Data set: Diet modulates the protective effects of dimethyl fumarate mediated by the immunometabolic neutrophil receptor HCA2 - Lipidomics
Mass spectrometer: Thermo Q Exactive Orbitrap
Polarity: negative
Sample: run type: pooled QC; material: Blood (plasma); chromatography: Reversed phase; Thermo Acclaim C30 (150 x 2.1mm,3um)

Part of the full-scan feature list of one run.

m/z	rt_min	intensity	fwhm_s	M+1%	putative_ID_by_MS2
838.561	8.21	1.2e6	19	49
927.524	8.21	9.9e5	12	54
800.546	8.26	1.9e7	15	47	PC 34:3, C42H78NO8P [M+HCOO]-
788.546	8.26	6.3e6	15	47
740.524	8.26	2.9e6	15	42	C41H76NO8P [M-H]-
1173.761	8.26	1.9e6	15	73
868.533	8.26	1.7e6	12	52
728.524	8.26	9.9e5	15	42	C40H76NO8P [M-H]-
1175.777	8.30	7.6e6	12	78	C73H107O12-
738.509	8.30	1.7e6	15	50	PE 36:4, C41H74NO8P [M-H]-
849.614	8.30	1.2e6	16	-
846.530	8.30	1.1e6	16	48
986.535	8.36	1.3e6	27	60
1606.103	8.36	9.9e5	17	89
850.561	8.41	2.7e8	18	53	PC 38:6, C46H80NO8P [M+HCOO]-
747.566	8.41	1.2e8	18	46
687.545	8.41	4.1e7	18	42
790.539	8.41	2.5e7	18	49
1553.126	8.41	1.4e7	10	92
1656.121	8.41	1.4e7	14	106
918.548	8.41	7.4e6	18	49
2359.680	8.41	3.8e6	10	-
1450.132	8.41	3.5e6	10	84
815.556	8.41	3.4e6	21	-
1621.112	8.41	2.8e6	14	92
1724.107	8.41	2.7e6	18	110
864.575	8.41	2.6e6	18	59	C47H82NO8P [M+HCOO]-
814.561	8.41	2.3e6	21	-
829.568	8.41	2.1e6	14	26
2361.685	8.41	2.0e6	10	-
2427.665	8.41	1.6e6	10	-
2464.682	8.41	1.3e6	10	-
840.533	8.41	1.0e6	18	64
761.584	8.41	9.1e5	14	-
2429.672	8.41	9.0e5	10	-
1792.094	8.41	8.9e5	18	99
1518.122	8.41	8.6e5	10	78
714.553	8.47	1.7e6	14	45
760.557	8.47	8.6e5	14	-
1689.101	8.47	8.6e5	18	95
876.576	8.54	4.4e7	17	55	PC 40:7, C48H82NO8P [M+HCOO]-
750.530	8.54	1.2e7	17	45	C38H76NO8P [M+HCOO]-
816.556	8.54	4.1e6	20	47
1682.134	8.54	2.6e6	15	101
690.508	8.54	2.5e6	17	41	C37H73NO8P-
1579.143	8.54	1.3e6	15	95
796.514	8.61	7.1e6	14	48
944.564	8.61	2.3e6	14	52
782.638	8.66	2.9e7	18	49
722.617	8.66	7.6e6	14	47
753.542	8.66	2.9e6	14	41
1398.810	8.66	2.4e6	14	77	C67H120N3O27-
850.623	8.66	2.1e6	18	48
836.582	8.66	1.7e6	14	51
885.549	8.66	1.3e6	18	43
781.632	8.66	1.2e6	14	-
776.546	8.70	5.7e7	17	46
716.524	8.70	9.8e6	17	43
822.530	8.70	5.7e6	13	48
871.534	8.70	4.3e6	13	56	PI 37:4, C46H81O13P [M-H]-
844.533	8.70	2.8e6	13	-
1558.105	8.77	6.7e6	11	94
773.582	8.77	2.6e6	17	48	SM 36:2;O2, C41H81N2O6P [M+HCOO]-
2339.657	8.77	1.5e6	11	131
1410.063	8.77	1.2e6	11	61
627.499	8.77	1.1e6	14	-
1626.094	8.77	1.1e6	14	86
1632.117	8.77	9.2e5	17	98
1745.098	8.77	8.5e5	17	31
902.592	8.77	8.3e5	28	67
826.561	8.82	5.4e8	18	51
766.539	8.82	6.6e7	18	47	C43H77NO8P-
1608.120	8.82	5.1e7	14	99
762.508	8.82	1.2e7	14	52	PE 38:6, C43H74NO8P [M-H]-
2389.671	8.82	8.9e6	14	132
894.548	8.82	7.7e6	18	52
840.576	8.82	5.0e6	18	54
1676.108	8.82	4.3e6	14	98
827.483	8.82	1.8e6	14	-
2457.657	8.82	1.5e6	17	147
767.486	8.82	1.3e6	11	-
2365.673	8.82	1.0e6	14	114
870.587	8.82	1.0e6	18	59
740.547	8.89	3.0e7	14	45
1634.135	8.89	1.5e7	14	101
2417.693	8.89	3.2e6	14	59
772.514	8.89	2.3e6	14	49
739.540	8.89	1.7e6	20	-
852.576	8.94	1.5e8	14	52
792.556	8.94	1.3e7	14	50
698.558	8.94	5.0e6	14	45	C40H76NO8-
1660.152	8.94	4.2e6	11	117
920.564	8.94	3.5e6	14	47
788.524	8.94	3.5e6	14	46	PE 40:7, C45H76NO8P [M-H]-
866.591	8.94	1.6e6	14	47	C48H85NO10P-
1611.134	9.01	1.6e7	20	-
1584.120	9.01	1.5e7	13	86
2367.686	9.01	4.6e6	13	126
2341.673	9.01	3.5e6	13	152
849.612	9.01	1.8e6	9	-
